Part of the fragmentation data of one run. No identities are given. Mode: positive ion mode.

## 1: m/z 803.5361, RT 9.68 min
#m/e I(rel)
184.072 85
264.267 52
413.264 999
518.485 44
519.493 126
520.509 136
521.513 251
803.541 356

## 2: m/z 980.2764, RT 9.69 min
#m/e I(rel)
207.031 11
221.083 28
266.995 14
281.050 65
291.230 18
295.110 11
341.019 46
355.068 70
415.039 20
429.087 99
503.100 81
655.480 13
655.502 15
945.765 11
963.718 249
980.272 999

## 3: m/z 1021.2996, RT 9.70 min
#m/e I(rel)
59.062 52
184.073 212
626.572 23
693.504 24
708.547 24
765.616 25
767.652 56
783.582 19
793.647 25
1018.416 22
1021.304 999

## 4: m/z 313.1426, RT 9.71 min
#m/e I(rel)
65.044 65
91.056 678
149.022 999
205.085 337
239.067 53
271.182 75
296.195 79

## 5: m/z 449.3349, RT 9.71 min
#m/e I(rel)
59.063 499
449.337 999

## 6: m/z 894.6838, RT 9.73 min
#m/e I(rel)
184.074 87
548.475 84
549.473 66
573.485 162
574.489 177
575.496 221
577.514 66
579.523 85
593.518 48
595.469 72
597.485 999
599.497 562
601.517 53
620.526 60
621.536 47
623.493 102
649.501 49
807.567 305
809.645 118
835.617 116
859.724 82
877.727 667

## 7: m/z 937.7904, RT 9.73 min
#m/e I(rel)
88.114 55
184.077 51
623.511 21
626.527 21
650.506 29
806.565 385
806.657 24
821.685 41
823.672 33
835.573 25
836.595 49
836.645 90
877.633 42
902.784 26
920.692 34
920.734 52
934.816 35
937.786 999

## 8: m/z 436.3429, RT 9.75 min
#m/e I(rel)
57.075 38
71.087 47
88.116 135
102.131 107
149.023 404
167.028 49
167.043 65
271.980 62
279.167 84
316.019 22
353.234 45
391.288 368
391.310 198
436.343 999

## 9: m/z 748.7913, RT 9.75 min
#m/e I(rel)
88.112 225
184.073 999
185.077 52
198.090 131
364.264 194
385.272 728
508.287 106
607.492 90
607.511 100
607.564 118
713.665 46
731.611 118
731.748 243
731.791 68
746.097 47

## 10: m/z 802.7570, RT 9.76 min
#m/e I(rel)
184.073 999
185.077 105
198.085 45
262.252 154
264.270 171
500.485 49
518.490 683
520.507 565
529.421 41
619.483 55
749.469 44
784.666 85
785.696 73

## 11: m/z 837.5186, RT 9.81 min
#m/e I(rel)
88.114 23
184.077 20
463.489 37
652.535 45
654.616 235
777.483 20
778.600 413
837.515 999

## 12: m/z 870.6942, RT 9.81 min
#m/e I(rel)
183.065 91
184.075 70
571.462 182
572.478 178
573.484 999
574.489 224
575.493 410
576.497 42
577.506 44
596.474 79
597.477 136
598.488 149
599.499 665
600.506 49
601.517 45
603.519 47
793.613 134
835.717 71
853.716 660

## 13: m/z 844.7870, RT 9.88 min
#m/e I(rel)
545.455 87
547.471 677
549.487 67
571.469 74
573.486 999
575.502 66
599.503 158
601.519 59
827.710 259

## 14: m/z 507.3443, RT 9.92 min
#m/e I(rel)
88.118 31
116.143 104
154.056 27
159.111 25
169.085 20
177.164 42
193.091 22
197.079 506
213.168 29
219.092 23
237.111 71
257.229 32
323.281 57
489.353 74
507.345 999

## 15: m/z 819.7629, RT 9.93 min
#m/e I(rel)
184.074 84
261.219 57
519.442 90
520.445 135
521.454 178
522.456 420
523.468 352
524.472 614
545.455 409
546.458 786
547.471 247
548.472 571
549.486 74
550.487 168
573.483 368
574.489 999
575.502 119
576.505 338
602.519 95
604.537 57
784.684 112
802.696 348

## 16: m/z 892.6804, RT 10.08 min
#m/e I(rel)
88.114 329
89.117 73
323.098 15
575.385 26
577.514 20
619.530 18
815.662 16
826.697 32
827.654 75
834.610 25
857.701 89
875.763 19
892.690 999

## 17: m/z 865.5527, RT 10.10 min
#m/e I(rel)
88.113 85
89.116 12
184.072 25
197.085 21
198.083 17
473.498 19
473.516 12
491.510 21
520.469 36
552.508 17
577.501 16
578.516 16
595.505 11
609.407 11
623.519 11
734.535 12
764.590 12
780.539 18
806.657 28
807.578 65
862.812 10
865.542 999

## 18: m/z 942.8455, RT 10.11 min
#m/e I(rel)
88.114 187
184.072 9
573.492 9
575.501 9
942.841 999

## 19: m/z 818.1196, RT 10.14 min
#m/e I(rel)
88.115 88
184.073 999
185.078 260
186.079 85
760.568 151
760.583 40
760.607 121
800.773 62

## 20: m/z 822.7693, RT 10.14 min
#m/e I(rel)
522.459 52
523.469 289
524.474 347
525.476 355
547.470 149
548.473 480
549.481 999
550.488 202
551.497 379
552.503 45
553.510 56
575.502 86
576.505 376
577.511 628
579.524 45
735.574 63
805.719 44

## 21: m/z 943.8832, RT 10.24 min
#m/e I(rel)
88.113 999
89.117 117
100.113 55
940.828 40

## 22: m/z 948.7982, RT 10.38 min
#m/e I(rel)
88.113 16
149.132 5
197.079 64
203.182 11
269.226 9
287.236 6
311.235 6
341.300 20
361.264 5
603.526 123
625.521 6
627.529 103
647.502 43
649.517 9
651.530 18
913.746 13
931.752 97
945.763 5
948.793 999

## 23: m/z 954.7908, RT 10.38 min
#m/e I(rel)
604.546 102
605.541 73
606.550 141
609.519 999
627.545 45
653.506 91
653.551 68
654.548 61
655.549 137
669.491 61
670.493 92
671.486 61
697.522 78
847.554 52
853.707 69
853.733 182
895.283 53
937.673 73
937.738 182
937.789 197
937.820 106

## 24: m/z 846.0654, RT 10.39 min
#m/e I(rel)
102.128 97
184.066 87
758.581 999
758.601 59
787.716 180
809.760 243

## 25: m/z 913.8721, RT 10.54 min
#m/e I(rel)
80.054 40
262.251 89
263.251 39
264.269 83
544.505 107
545.515 143
592.534 64
594.556 29
613.610 88
615.610 31
628.607 26
629.597 60
629.622 36
630.619 244
631.623 489
632.629 97
633.627 190
812.588 48
831.711 27
855.734 169
896.761 25
913.861 999

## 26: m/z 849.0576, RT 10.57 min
#m/e I(rel)
549.487 216
551.503 432
575.499 999
577.516 293
831.874 47

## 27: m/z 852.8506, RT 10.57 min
#m/e I(rel)
550.490 57
551.500 226
552.505 506
553.508 492
577.517 301
578.520 929
579.523 999
581.538 46

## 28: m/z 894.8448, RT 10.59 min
#m/e I(rel)
88.113 126
184.073 36
549.514 24
577.361 13
577.512 15
578.524 22
603.533 16
606.529 14
623.497 16
793.589 43
806.568 20
807.572 269
829.660 26
859.694 21
859.718 14
877.737 14
894.838 999

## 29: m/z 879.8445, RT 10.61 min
#m/e I(rel)
575.503 52
576.505 233
577.511 588
578.518 914
579.524 999
580.530 948
581.540 333
582.542 265
603.532 91
604.537 412
605.541 885
606.545 878
607.555 54
862.781 75

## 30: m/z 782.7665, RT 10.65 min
#m/e I(rel)
184.073 679
509.491 999
523.470 185
537.522 743
551.509 41
723.495 116
765.727 142

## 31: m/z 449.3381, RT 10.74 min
#m/e I(rel)
59.063 999
88.116 81
102.130 88

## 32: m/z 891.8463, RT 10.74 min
#m/e I(rel)
575.500 196
576.505 326
577.516 154
578.519 253
589.517 190
590.519 434
591.531 597
592.535 999
593.547 283
594.547 686
603.530 342
604.535 779
605.547 86
606.551 149
617.549 251
618.551 609
874.784 77

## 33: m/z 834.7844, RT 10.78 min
#m/e I(rel)
184.073 788
535.507 152
537.522 648
547.460 64
551.506 69
559.743 43
561.521 999
563.537 118
565.563 51
575.500 210
577.517 451
589.556 106
591.573 57
747.610 72
775.565 71
817.754 86
817.867 60
831.957 53
834.785 959

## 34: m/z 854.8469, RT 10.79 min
#m/e I(rel)
551.504 179
552.506 535
553.509 540
579.535 248
580.536 906
581.540 999

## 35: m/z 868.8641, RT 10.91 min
#m/e I(rel)
579.533 297
580.536 938
581.539 999

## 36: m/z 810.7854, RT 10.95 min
#m/e I(rel)
184.074 691
369.350 48
370.356 53
509.496 52
537.523 999
551.503 156
565.553 140
627.578 49
750.572 278
751.575 115
793.763 80
810.788 471

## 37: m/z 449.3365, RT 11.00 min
#m/e I(rel)
59.063 533
88.114 36
88.118 24
102.127 73
348.146 22
366.194 26
389.010 40
389.116 24
449.335 999

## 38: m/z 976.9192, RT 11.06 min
#m/e I(rel)
88.114 60
100.112 18
605.542 8
631.594 11
856.829 8
875.699 8
875.751 13
894.776 11
916.621 15
937.803 41
937.820 5
937.835 9
941.873 19
958.730 5
958.937 14
959.012 17
959.796 5
959.976 5
976.916 999

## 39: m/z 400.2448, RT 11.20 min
#m/e I(rel)
88.114 999
271.155 124
383.273 141
400.246 457

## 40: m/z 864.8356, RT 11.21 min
#m/e I(rel)
563.540 191
565.554 505
577.514 152
579.533 61
591.566 999
593.583 175
619.601 52
806.568 307
847.809 130
864.830 730

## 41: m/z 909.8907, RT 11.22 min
#m/e I(rel)
524.474 56
551.500 156
552.504 242
579.534 309
580.535 516
607.562 538
608.567 999
635.594 396
636.599 944
664.631 93

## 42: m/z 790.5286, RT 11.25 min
#m/e I(rel)
164.007 13
184.073 44
605.547 33
627.538 12
649.516 242
747.493 54
790.534 999

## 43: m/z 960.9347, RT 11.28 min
#m/e I(rel)
575.501 627
577.515 134
603.533 704
605.550 49
631.564 566
633.581 73
635.594 53
659.594 431
661.610 904
663.626 999
687.627 626
689.636 159
943.863 72
957.817 43

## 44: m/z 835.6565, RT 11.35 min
#m/e I(rel)
184.073 61
185.076 8
535.546 10
536.547 14
561.566 10
562.560 21
652.599 92
734.561 28
748.527 12
776.591 159
835.658 999

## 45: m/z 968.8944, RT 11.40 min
#m/e I(rel)
611.538 121
621.616 581
639.570 114
681.578 50
709.609 52
951.868 306
968.888 999

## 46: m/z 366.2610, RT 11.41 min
#m/e I(rel)
88.113 698
201.044 108
279.093 999

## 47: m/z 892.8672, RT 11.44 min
#m/e I(rel)
563.537 212
565.550 70
577.515 102
591.571 174
593.583 724
605.551 84
607.563 50
619.598 999
621.614 83
647.629 41
875.834 174
892.859 970

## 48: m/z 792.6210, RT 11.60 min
#m/e I(rel)
184.072 999
651.530 771
734.569 239

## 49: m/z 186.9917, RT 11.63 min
#m/e I(rel)
54.945 53
88.110 67
98.976 71
104.993 999
127.954 418
145.965 144
145.972 65
169.967 583
169.997 93
186.994 579

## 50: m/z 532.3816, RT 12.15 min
#m/e I(rel)
143.016 237
329.214 336
515.360 88
515.411 999
532.380 552

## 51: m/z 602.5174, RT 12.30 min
#m/e I(rel)
88.113 330
212.116 14
417.254 15
525.216 14
602.515 999

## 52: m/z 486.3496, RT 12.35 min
#m/e I(rel)
88.113 410
102.129 57
399.245 24
469.428 45
486.352 999

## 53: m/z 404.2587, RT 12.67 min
#m/e I(rel)
74.099 112
88.113 999
102.129 335
207.036 87
223.056 42
258.986 60
281.048 78
299.918 49
321.189 50
343.915 69
343.964 104
343.982 87
369.226 72
369.285 126
369.303 81
387.196 92

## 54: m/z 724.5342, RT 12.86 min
#m/e I(rel)
266.284 8
269.227 9
279.264 11
361.274 210
364.259 122
484.277 23
552.335 9
583.505 73
609.532 14
664.453 52
665.468 12
707.504 10
724.524 999

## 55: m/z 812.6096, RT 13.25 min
#m/e I(rel)
184.073 136
185.076 19
197.080 59
341.306 36
627.532 451
629.517 22
671.497 30
769.471 24
795.625 53
812.608 999

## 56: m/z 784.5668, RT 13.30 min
#m/e I(rel)
184.073 999
185.078 57
579.533 55
599.501 302
601.512 141
627.536 111
725.503 242
782.069 51

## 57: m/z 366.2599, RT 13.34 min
#m/e I(rel)
88.113 489
201.046 124
279.093 999
366.258 177

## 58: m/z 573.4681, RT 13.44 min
#m/e I(rel)
59.063 157
88.112 28
413.261 15
415.270 29
453.201 13
513.237 27
556.273 11
573.466 999

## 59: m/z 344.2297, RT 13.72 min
#m/e I(rel)
88.113 71
98.985 176
174.992 134
215.025 70
251.001 154
327.008 377
327.078 999
327.202 168
344.229 167

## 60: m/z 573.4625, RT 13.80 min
#m/e I(rel)
59.063 146
88.114 21
356.294 8
415.280 14
453.194 28
513.215 35
529.234 15
573.462 999

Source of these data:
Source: Mus musculus
Study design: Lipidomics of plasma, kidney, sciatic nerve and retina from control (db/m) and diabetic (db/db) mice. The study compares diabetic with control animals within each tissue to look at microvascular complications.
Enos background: +/+
Health: diabetic
Material: kidney
Genotype: db/db
Data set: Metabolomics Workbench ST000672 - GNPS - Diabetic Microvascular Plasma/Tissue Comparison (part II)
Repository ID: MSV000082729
